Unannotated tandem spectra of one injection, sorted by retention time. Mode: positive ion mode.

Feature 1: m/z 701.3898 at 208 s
86.0939(5)
129.1014(7)
622.0253(5)
644.0038(14)
701.3898(100)

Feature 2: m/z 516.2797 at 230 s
133.0823(4)
251.0776(3)
513.2712(8)
513.7722(4)
516.2805(100)

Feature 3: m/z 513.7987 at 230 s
513.2737(100)

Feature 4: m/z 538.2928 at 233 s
535.2796(10)
538.2924(100)

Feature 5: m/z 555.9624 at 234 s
89.0598(46)
133.0848(100)
144.0755(36)
173.0890(34)

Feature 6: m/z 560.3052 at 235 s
133.0844(6)
557.2935(6)
557.8022(8)
560.3075(100)

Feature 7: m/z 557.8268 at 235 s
89.0587(61)
133.0849(100)
177.1102(59)

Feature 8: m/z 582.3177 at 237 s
89.0615(2)
144.0727(2)
177.1121(2)
579.3075(6)
579.8130(3)
580.3082(2)
582.3194(100)

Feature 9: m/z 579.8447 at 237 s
133.0841(100)

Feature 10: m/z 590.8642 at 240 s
343.1640(100)
344.1662(23)
345.1672(6)
466.2307(9)
467.2331(5)

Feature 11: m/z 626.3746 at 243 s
133.0845(2)
476.9901(3)
478.9866(2)
539.9991(2)
541.0053(12)
542.0037(2)
559.0156(4)
622.0226(6)
623.0280(100)
624.0295(27)

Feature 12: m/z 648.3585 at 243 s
86.0962(3)
89.0583(5)
129.1006(5)
133.0813(4)
144.0757(3)
645.3521(11)
645.8568(4)
648.3558(100)

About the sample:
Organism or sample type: Homo sapiens
MS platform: impact
Material: intestinal biopsy
Clinical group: inflammatory bowel disease
Tags: IBD, Biopsy, GNPS, metabolomics
